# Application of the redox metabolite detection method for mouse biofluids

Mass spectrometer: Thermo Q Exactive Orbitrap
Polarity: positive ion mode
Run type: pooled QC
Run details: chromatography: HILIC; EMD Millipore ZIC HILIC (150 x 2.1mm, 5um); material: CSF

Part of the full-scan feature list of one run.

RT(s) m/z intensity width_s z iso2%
486 154.043 1.6e5 15 - -
486 339.264 1.5e5 116 1 -
487 202.035 5.0e5 13 1 -
487 239.139 3.1e5 222 - -
487 194.049 2.4e5 15 - -
490 365.174 1.3e5 13 - -
492 135.102 5.1e5 27 - -
492 565.999 3.0e5 16 1 15
493 192.050 1.3e6 29 1 -
493 418.961 1.7e5 9 - -
498 135.102 4.7e5 15 - -
498 276.144 1.3e5 14 - -
499 277.089 1.5e5 18 - -
502 236.014 3.4e5 20 - -
504 74.096 5.0e6 8 - -
504 205.068 6.1e5 20 1 -
508 74.096 6.7e6 12 - -
516 203.066 6.8e5 18 - -
516 263.073 5.1e5 21 1 -
516 225.048 4.8e5 17 1 -
516 75.100 3.8e5 152 - -
516 219.097 2.3e5 20 - -
516 414.005 2.2e5 6 - -
517 214.032 1.2e6 32 1 -
517 120.065 8.7e5 8 - -
517 310.113 4.8e5 15 - -
517 274.092 2.3e5 17 - -
517 123.040 2.1e5 47 - -
519 332.095 3.9e5 15 1 -
520 292.102 1.6e5 15 - -
522 463.145 2.2e5 15 1 -
523 441.162 4.0e7 14 1 3
523 74.096 7.8e6 17 - -
523 120.065 1.5e6 9 1 2
523 125.076 7.7e5 21 - -
523 135.101 6.0e5 23 - -
523 294.108 2.6e5 15 1 -
523 391.101 2.2e5 18 1 -
523 175.072 2.0e5 14 - -
523 312.120 1.3e5 14 - -
523 178.058 1.3e5 12 - -
525 187.069 2.4e5 14 - -
525 441.130 2.2e5 12 - -
526 118.079 1.4e6 9 - -
526 307.026 3.7e5 20 - -
529 164.091 2.2e5 18 - -
529 106.086 1.2e5 19 - -
531 221.003 5.1e5 10 - -
532 165.088 1.2e7 16 - -
532 156.077 8.3e6 18 1 1
532 118.079 1.6e6 9 - -
532 164.085 5.1e5 18 - -
534 232.042 2.7e6 37 1 1
534 104.070 5.9e5 46 - -
534 219.995 5.4e5 12 - -
534 171.113 4.9e5 293 - -
534 110.071 4.0e5 18 1 -
534 114.066 2.0e5 18 - -
534 302.994 2.0e5 10 - -
534 281.029 1.9e5 10 - -
534 403.044 1.4e5 12 - -
535 132.077 4.0e7 16 1 -
535 203.052 5.0e6 15 - -
535 133.080 1.6e6 15 1 -
535 387.070 1.4e6 15 1 -
535 230.027 5.5e5 15 - -
535 234.077 4.7e5 39 1 -
535 244.079 4.1e5 13 - -
535 386.073 3.6e5 15 - -
535 133.074 3.4e5 16 - -
535 298.039 2.4e5 15 - -
535 255.145 1.3e5 15 - -
537 74.096 7.9e6 13 - -
537 180.086 2.1e5 19 - -
538 382.114 2.8e5 18 - -
538 162.076 2.1e5 22 - -
538 233.026 1.3e5 16 - -
540 90.055 1.5e6 15 1 -
540 204.056 3.3e5 15 - -
540 132.072 2.9e5 16 - -
540 132.073 2.6e5 7 - -
540 191.066 2.2e5 46 - -
541 199.021 2.3e7 13 1 1
541 383.038 8.7e6 18 1 3
541 148.060 1.6e6 22 1 -
541 276.998 1.5e6 18 - -
541 258.110 1.3e6 13 1 -
541 375.053 1.0e6 16 - -
541 333.086 6.7e5 16 1 5
541 399.012 6.0e5 21 1 -
541 373.037 5.7e5 18 1 -
541 94.062 4.7e5 13 - -
541 214.995 4.1e5 16 - -
541 461.016 3.2e5 18 - -
541 336.089 3.1e5 16 - -
541 240.047 2.8e5 16 - -
541 406.114 1.6e5 21 - -
541 398.016 1.4e5 18 - -
543 382.042 2.2e6 18 - -
543 192.050 9.3e5 21 - -
543 174.040 6.6e5 42 - -
543 743.089 3.0e5 16 - -
543 210.061 2.7e5 19 - -
543 368.082 2.7e5 16 1 -
543 379.086 2.2e5 21 1 -
543 209.077 1.7e5 33 - -
543 166.071 1.6e5 15 - -
543 293.097 1.5e5 16 - -
543 159.029 1.4e5 13 - -
544 147.076 3.5e7 6 - -
544 131.053 1.7e6 6 - -
544 129.018 7.3e5 15 1 -
544 567.049 6.1e5 27 1 -
544 418.961 4.5e5 6 - -
544 348.070 3.7e5 12 - -
544 377.087 3.5e5 19 - -
546 177.039 5.9e6 15 1 -
546 360.060 9.1e5 19 - -
546 284.028 6.7e5 15 2 -
546 435.019 3.2e5 16 1 -
546 468.046 1.4e5 10 - -
546 377.038 1.3e5 15 - -
546 323.017 1.3e5 12 - -
547 361.056 3.3e6 19 1 -
547 141.018 1.4e6 15 1 -
547 194.066 6.3e5 15 1 -
547 551.073 4.2e5 19 1 16
547 73.065 4.1e5 286 - -
547 372.044 4.0e5 15 2 -
547 95.013 3.6e5 15 - -
547 255.016 3.3e5 15 - -
547 237.006 2.9e5 15 - -
547 566.042 2.4e5 25 - -
547 559.056 1.2e5 18 2 -
549 74.096 5.9e6 7 - -
549 378.083 1.3e6 19 - -
549 101.071 8.5e5 7 - -
549 147.069 4.2e5 13 - -
549 233.076 4.2e5 16 - -
549 130.044 3.6e5 13 - -
549 376.039 3.4e5 15 2 -
549 217.129 1.7e5 16 - -
549 130.042 1.5e5 6 - -
550 126.022 1.2e6 18 - -
550 135.101 6.6e5 51 - -
550 281.061 3.5e5 33 1 17
550 102.055 2.7e5 21 - -
550 129.066 2.2e5 28 - -
550 147.124 2.0e5 18 - -
550 148.004 1.9e5 16 - -
550 130.089 1.9e5 18 - -
550 147.068 1.7e5 24 - -
550 85.048 1.7e5 16 - -
550 256.012 1.6e5 37 - -
552 375.040 8.7e5 27 - -
552 147.082 6.2e5 18 - -
552 391.018 5.9e5 31 1 -
552 130.055 5.2e5 15 - -
552 416.067 2.8e5 27 - -
555 147.076 9.7e7 10 1 1
555 130.050 8.6e7 12 1 1
555 148.080 5.4e6 16 1 -
555 101.071 9.8e5 6 1 -
555 148.073 6.9e5 18 1 -
556 74.096 7.3e6 10 - -
556 84.044 3.6e6 16 - -
556 169.058 1.5e6 6 - -
556 171.076 6.5e5 18 1 -
556 131.047 2.6e5 18 - -
556 263.087 2.3e5 19 - -
558 114.091 6.7e5 325 - -
559 74.096 6.8e6 10 - -
559 169.058 2.3e6 9 1 -
559 185.032 1.8e5 12 - -
561 131.053 2.6e6 15 - -
561 151.048 3.8e5 12 - -
561 191.040 2.1e5 12 - -
561 152.032 2.0e5 13 - -
561 302.994 1.3e5 18 - -
562 74.096 8.7e6 10 - -
562 267.097 1.8e5 13 - -
562 183.149 1.4e5 22 - -
565 221.003 7.2e5 19 1 -
565 397.022 1.4e5 16 1 -
567 365.105 1.2e6 15 1 3
567 419.017 1.3e5 16 - -
570 414.005 1.0e6 6 - -
570 144.982 4.1e5 174 - -
570 448.363 1.8e5 135 - -
570 436.342 1.7e5 160 - -
570 237.108 1.6e5 27 - -
571 130.159 8.5e5 152 - -
571 214.032 3.4e5 24 - -
571 407.269 1.7e5 150 - -
573 144.065 1.4e5 23 - -
576 180.087 2.2e5 20 - -
577 74.096 7.4e6 6 - -
577 227.114 8.6e5 17 1 -
577 162.076 6.6e5 21 1 4
577 136.064 1.3e5 6 - -
582 154.074 9.9e5 15 - -
582 136.064 1.7e5 9 - -
583 106.050 2.5e5 20 - -
585 128.953 1.3e5 23 - -
589 198.085 3.0e5 14 1 -
589 263.087 2.3e5 21 1 -
591 399.144 1.5e5 15 - -
594 139.055 2.7e5 14 - -
595 176.103 1.4e6 16 1 -
595 159.076 1.2e6 16 1 -
595 139.123 6.7e5 116 - -
595 544.457 3.7e5 128 1 -
595 184.073 3.4e5 16 - -
595 102.128 3.3e5 171 - -
595 113.107 2.5e5 127 - -
595 464.373 1.8e5 156 - -
595 184.181 1.3e5 87 - -
597 166.071 1.5e6 6 - -
597 451.007 2.2e5 40 1 -
597 146.980 1.9e5 156 - -
600 236.998 2.2e5 58 - -
602 74.096 1.0e7 23 1 -
602 241.129 1.3e6 15 1 -
602 156.077 1.3e6 17 1 -
602 598.000 2.6e5 25 - -
602 293.097 1.7e5 30 - -
602 572.488 1.6e5 110 - -
602 210.196 1.6e5 79 - -
602 167.154 1.3e5 152 - -
604 174.998 3.4e5 43 - -
608 74.096 7.5e6 11 - -
608 166.071 4.6e6 13 1 -
608 276.119 2.2e6 13 1 2
608 212.043 4.4e5 13 - -
608 120.065 1.6e5 23 - -
611 135.102 5.4e5 48 - -
611 255.008 5.3e5 37 - -
611 210.061 4.9e5 22 1 -
611 233.026 3.2e5 17 - -
611 469.017 1.5e5 34 - -
611 235.056 1.3e5 37 - -
613 192.050 4.6e5 25 1 -
615 74.096 8.5e6 9 - -
615 132.077 3.2e5 15 - -
615 231.097 1.3e5 15 - -
617 232.129 3.6e5 17 1 -
617 365.105 3.2e5 26 - -
619 337.087 2.3e5 17 - -
619 156.987 1.7e5 48 - -
621 182.165 1.8e5 107 - -
624 249.045 5.2e5 13 - -
624 277.139 3.2e5 13 - -
626 271.027 1.7e5 13 - -
630 150.998 1.8e5 17 - -
635 74.096 7.1e6 9 - -
635 147.076 1.8e6 9 - -
635 130.050 1.3e6 9 - -
635 165.087 9.2e5 9 - -
635 414.006 8.3e5 9 - -
635 132.077 4.7e5 9 - -
635 418.961 4.6e5 9 - -
635 231.097 3.9e5 9 - -
635 162.076 3.2e5 9 - -
635 249.108 3.0e5 9 - -
635 441.162 2.0e5 7 - -
635 185.092 1.8e5 7 - -
635 177.039 1.8e5 9 - -
637 135.102 4.2e5 13 - -
637 128.953 1.7e5 17 - -
639 347.072 1.3e5 20 - -
643 104.107 2.2e5 9 - -
646 74.096 6.6e6 15 - -
648 233.113 1.3e5 15 - -
650 414.006 3.0e5 9 - -
650 233.149 2.4e5 17 - -
652 461.002 1.6e5 20 1 -
654 252.993 1.1e6 31 - -
654 231.011 5.5e5 17 1 -
654 135.102 4.5e5 24 - -
654 482.997 4.2e5 33 1 -
654 365.082 3.9e5 22 - -
654 476.980 2.4e5 26 1 -
654 454.998 1.6e5 17 - -
663 181.008 6.7e5 44 - -
665 104.107 3.2e6 31 1 -
665 284.196 2.0e5 50 - -
665 90.091 1.3e5 35 - -
672 291.129 2.1e5 15 - -
674 274.975 1.5e5 37 - -
678 74.096 4.8e6 11 - -
683 128.953 2.4e5 18 - -
685 414.006 2.3e6 7 - -
685 147.076 1.8e6 9 - -
685 130.050 1.8e6 9 - -
685 165.087 9.1e5 9 - -
685 162.076 5.6e5 9 - -
685 135.102 4.9e5 55 - -
685 111.092 4.0e5 9 - -
685 148.060 3.1e5 9 - -
685 185.092 2.7e5 9 - -
685 183.149 1.8e5 9 - -
685 144.065 1.4e5 9 - -
687 74.096 5.8e6 20 - -
698 74.096 4.6e6 9 - -
698 156.948 1.9e5 15 - -
707 142.938 2.1e5 9 - -
711 619.166 2.8e5 15 1 9
713 74.096 4.8e6 9 - -
713 114.091 4.7e5 22 - -
713 262.887 1.4e5 15 - -
716 164.920 2.8e5 18 - -
716 180.087 1.8e5 61 - -
720 203.150 1.4e5 22 - -
722 139.018 1.3e5 26 - -
726 147.076 1.0e6 9 - -
726 130.050 7.4e5 9 - -
726 165.087 5.9e5 9 - -
726 162.076 4.5e5 13 - -
726 414.006 1.9e5 9 - -
726 185.092 1.4e5 7 - -
731 114.091 4.7e5 7 - -
733 74.096 4.9e6 9 - -
733 164.103 2.2e5 44 - -
733 243.965 1.8e5 22 - -
737 135.102 4.3e5 26 - -
740 74.096 5.0e6 20 - -
740 147.076 4.2e5 9 - -
740 165.087 4.1e5 9 - -
740 414.005 2.8e5 9 - -
748 114.091 5.0e5 17 - -
757 123.040 2.6e5 229 - -
761 74.096 4.5e6 15 - -
768 189.160 7.9e5 20 1 -
768 135.102 4.3e5 11 - -
768 75.100 2.7e5 63 - -
770 97.991 1.5e5 586 - -
775 191.139 3.9e5 22 - -
781 74.096 4.6e6 9 - -
781 164.067 1.5e5 414 - -
797 114.091 4.9e5 33 - -
801 139.018 1.3e5 20 - -
803 74.096 5.3e6 31 - -
803 135.102 4.3e5 24 - -
803 161.128 1.4e5 22 - -
807 128.953 6.8e5 374 - -
810 157.170 2.3e5 90 - -
814 135.102 4.2e5 15 - -
821 74.096 4.0e6 18 - -
825 114.091 4.7e5 11 - -
838 114.091 4.9e5 10 - -
848 74.096 4.7e6 6 - -
849 147.113 2.1e6 19 1 -
849 130.086 1.2e6 19 1 -
849 155.127 7.7e5 18 - -
849 114.091 5.1e5 9 - -
849 137.103 3.6e5 20 - -
851 74.096 8.0e6 11 - -
857 246.181 1.7e5 23 - -
866 114.091 5.2e5 12 - -
867 74.096 6.3e6 21 - -
867 135.101 4.5e5 57 - -
877 175.119 5.6e6 11 - -
881 135.101 4.5e5 6 - -
883 149.117 8.4e5 50 - -
884 175.119 6.3e6 20 1 -
886 74.096 6.9e6 20 - -
887 135.102 4.4e5 21 - -
890 185.127 5.5e6 29 - -
890 184.124 2.9e5 26 - -
892 114.091 5.6e5 41 - -
892 75.100 3.7e5 110 - -
892 102.128 3.0e5 98 1 -
905 74.096 6.5e6 8 - -
905 139.123 6.8e5 48 - -
913 74.096 6.8e6 68 - -
916 114.091 5.0e5 6 - -
916 135.102 4.2e5 17 - -
928 135.102 4.4e5 14 - -
941 139.123 8.0e5 26 - -
947 114.091 5.3e5 24 - -
947 102.128 2.4e5 29 - -
949 135.102 4.2e5 17 - -
963 139.123 8.2e5 29 - -
966 114.091 5.1e5 29 - -
969 135.102 4.2e5 9 - -
970 414.005 3.3e5 6 - -
970 162.076 2.6e5 6 - -
981 135.102 4.2e5 12 - -
981 75.100 2.9e5 18 - -
997 135.102 4.3e5 27 - -
1002 139.123 8.1e5 17 - -
1009 74.096 5.3e6 18 - -
1017 139.123 7.6e5 14 - -
1017 114.091 5.0e5 26 - -
1023 74.096 4.6e6 8 - -
1033 74.096 5.2e6 8 1 -
1036 74.096 4.7e6 9 - -
1041 114.091 5.1e5 21 - -
1050 135.102 4.1e5 14 - -
1059 139.123 8.3e5 30 - -
